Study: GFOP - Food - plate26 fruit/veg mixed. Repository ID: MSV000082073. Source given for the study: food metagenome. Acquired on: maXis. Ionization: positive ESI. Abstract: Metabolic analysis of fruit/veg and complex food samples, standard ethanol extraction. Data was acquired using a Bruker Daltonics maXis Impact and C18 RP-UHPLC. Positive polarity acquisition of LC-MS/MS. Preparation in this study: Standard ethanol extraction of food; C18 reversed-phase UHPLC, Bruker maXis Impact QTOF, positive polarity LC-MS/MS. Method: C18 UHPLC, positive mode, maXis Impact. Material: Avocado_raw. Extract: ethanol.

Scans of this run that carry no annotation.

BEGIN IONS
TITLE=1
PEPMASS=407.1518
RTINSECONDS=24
209.0326 3
261.0938 9
405.1366 14
407.1524 100
END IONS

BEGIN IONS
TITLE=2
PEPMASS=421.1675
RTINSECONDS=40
127.0371 5
275.1099 11
421.1692 100
END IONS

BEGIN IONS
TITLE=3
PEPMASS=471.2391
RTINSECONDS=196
147.0449 5
157.0447 8
161.0581 7
185.0415 24
201.0360 8
203.0517 6
219.0593 16
234.0840 100
235.0895 20
252.1306 5
259.0765 23
277.1004 11
309.1335 6
440.1664 11
441.1677 22
442.1721 8
469.1682 7
END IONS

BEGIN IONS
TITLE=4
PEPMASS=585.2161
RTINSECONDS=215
209.0795 2
299.0523 2
441.1744 7
523.2152 15
524.2189 3
525.2000 11
558.0231 3
585.2134 100
END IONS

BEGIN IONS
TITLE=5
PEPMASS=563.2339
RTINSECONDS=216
99.0458 28
127.0371 42
133.0636 37
137.0569 37
145.0502 43
165.0869 37
185.0417 41
201.0368 26
202.0603 43
203.0518 100
204.0745 50
257.1406 36
353.1306 39
560.1808 26
561.1973 45
561.2533 36
END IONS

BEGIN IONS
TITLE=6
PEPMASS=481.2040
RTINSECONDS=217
137.0609 4
161.0615 11
184.0718 7
289.0569 4
481.2037 100
END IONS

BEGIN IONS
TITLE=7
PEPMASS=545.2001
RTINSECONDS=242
140.0652 6
277.1729 5
283.1465 5
289.0510 7
543.2357 5
545.1992 100
END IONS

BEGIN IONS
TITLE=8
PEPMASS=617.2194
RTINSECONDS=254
216.0394 3
287.9441 3
288.9275 2
289.9449 3
291.9406 2
311.9454 3
331.9535 5
351.9574 5
353.9545 4
361.0889 6
373.9670 4
393.9702 8
413.9769 10
415.9730 8
435.1251 3
455.9858 12
457.9821 3
475.9964 13
477.9863 21
540.0043 49
558.0177 22
617.2196 100
END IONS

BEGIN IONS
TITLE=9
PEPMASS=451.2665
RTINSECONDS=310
316.2644 4
349.2323 15
391.2451 10
393.2515 4
451.2668 100
END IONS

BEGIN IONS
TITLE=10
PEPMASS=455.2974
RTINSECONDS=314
251.0909 2
269.1098 3
291.1218 2
393.2637 2
394.2962 2
395.2757 11
396.2776 3
452.2719 4
453.2735 4
455.2973 100
END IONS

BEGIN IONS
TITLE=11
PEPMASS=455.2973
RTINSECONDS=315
395.2771 37
396.2787 8
452.2675 4
453.2760 5
455.2975 100
END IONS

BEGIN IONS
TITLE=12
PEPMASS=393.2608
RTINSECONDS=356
253.1391 4
296.2618 4
333.2428 20
393.2608 100
END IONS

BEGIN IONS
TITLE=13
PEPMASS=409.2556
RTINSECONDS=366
140.0429 13
153.0521 19
191.0978 4
219.1404 5
253.1376 13
279.1525 5
321.1672 100
322.1691 18
407.2477 6
409.2566 5
END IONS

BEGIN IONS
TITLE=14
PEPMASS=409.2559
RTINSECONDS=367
97.0256 5
140.0439 9
153.0519 26
154.0551 5
167.0686 7
253.1395 14
279.1552 8
321.1664 100
322.1671 16
407.2364 10
407.2781 6
409.2519 10
END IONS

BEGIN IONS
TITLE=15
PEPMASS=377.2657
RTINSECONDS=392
79.0534 1
105.0314 2
145.1004 1
149.0582 14
150.0635 2
154.0875 1
215.0185 1
317.2420 5
318.2462 1
333.2072 1
342.2773 1
352.2299 1
359.2568 3
360.2888 3
375.2220 1
377.2658 100
END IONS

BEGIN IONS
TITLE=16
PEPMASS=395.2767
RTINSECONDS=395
127.0352 21
146.0789 12
195.1362 6
197.1162 4
209.1509 3
211.1274 4
254.2430 6
255.1568 5
267.1551 100
268.1584 8
294.2798 8
307.1872 18
308.1892 5
319.1872 24
320.1869 4
377.2660 4
378.3010 4
393.2580 4
395.2741 33
END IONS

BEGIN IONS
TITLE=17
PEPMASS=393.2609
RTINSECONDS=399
97.0258 7
140.0443 26
153.0506 100
154.0569 11
167.0673 10
179.1039 5
195.0993 4
209.1140 25
210.1253 5
223.1265 5
233.1502 6
249.1424 4
264.1679 41
266.1777 4
296.1575 12
305.1668 4
306.1742 4
307.1851 19
333.2407 11
335.1533 8
353.1642 6
393.2598 7
END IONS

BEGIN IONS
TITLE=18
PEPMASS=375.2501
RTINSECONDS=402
109.1018 2
171.1047 2
249.1143 2
267.1207 2
315.2290 14
349.2056 2
373.2309 2
375.2498 100
END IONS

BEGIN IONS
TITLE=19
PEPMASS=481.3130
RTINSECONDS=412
130.0484 6
270.1291 6
308.2929 29
361.2745 6
380.3574 9
419.2782 9
421.2924 61
422.2941 16
479.2973 12
481.3130 100
END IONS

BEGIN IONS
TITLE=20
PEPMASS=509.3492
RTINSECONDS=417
98.9738 24
116.9841 12
171.1049 10
177.0051 9
180.1076 15
183.1039 11
192.1080 63
201.1135 61
265.1481 10
305.1776 10
307.1570 43
308.1591 12
316.2151 10
323.1884 18
325.1665 33
346.2259 100
346.7275 57
347.1902 15
347.2278 10
365.1991 29
425.2195 35
426.2236 10
END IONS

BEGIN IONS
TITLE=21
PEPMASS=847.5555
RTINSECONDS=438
182.0536 14
195.0615 7
214.0440 5
266.1472 13
295.1501 11
307.1501 6
319.1868 3
333.2390 3
347.1822 87
348.1855 16
417.2606 23
418.2661 12
435.2711 100
436.2748 26
437.2771 4
450.2584 3
END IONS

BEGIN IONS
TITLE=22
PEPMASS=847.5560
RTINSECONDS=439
182.0535 18
195.0613 8
214.0436 7
266.1471 17
267.1513 3
295.1501 14
307.1506 75
308.1533 11
347.1815 15
348.1865 3
417.2604 20
418.2648 9
435.2710 100
436.2744 28
437.2787 5
450.2566 3
END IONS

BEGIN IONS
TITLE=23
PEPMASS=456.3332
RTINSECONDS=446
136.0607 87
137.0629 6
456.3329 100
END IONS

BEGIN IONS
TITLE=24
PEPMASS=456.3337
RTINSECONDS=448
136.0610 74
137.0637 8
456.3330 100
END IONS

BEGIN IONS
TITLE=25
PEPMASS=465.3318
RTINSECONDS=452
81.0709 4
98.9855 4
127.0144 6
130.0473 11
147.0762 9
155.0096 6
183.0338 5
222.0741 4
337.2752 6
354.2791 5
403.2815 32
404.2834 6
463.3021 100
END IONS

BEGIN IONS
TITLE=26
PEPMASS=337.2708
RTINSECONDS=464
81.0343 9
95.0866 12
98.9736 16
107.0841 6
116.9864 6
119.0842 6
121.1023 6
123.1133 6
133.0995 9
135.1149 8
174.1296 5
177.1195 9
183.1320 6
186.1263 8
195.1321 8
268.1664 9
295.1946 17
296.1976 13
313.2026 6
337.2719 100
END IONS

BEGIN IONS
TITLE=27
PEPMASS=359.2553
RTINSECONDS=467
98.9738 13
121.1016 6
154.0854 9
197.1222 11
333.2144 8
334.2156 6
340.3576 5
359.2558 100
END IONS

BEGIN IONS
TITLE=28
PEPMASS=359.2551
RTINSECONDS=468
95.0856 7
98.9754 12
107.0854 7
134.9967 7
154.0838 16
176.1131 7
197.1141 7
342.2765 5
359.2540 100
END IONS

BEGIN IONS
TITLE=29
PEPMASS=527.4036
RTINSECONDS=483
98.9751 6
177.1218 3
189.1214 29
198.1261 100
207.1306 11
335.2219 3
358.2622 84
358.7632 42
359.2651 9
377.2356 14
378.2386 4
END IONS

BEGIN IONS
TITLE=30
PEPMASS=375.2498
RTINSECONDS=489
121.1018 7
125.0199 5
375.2503 100
END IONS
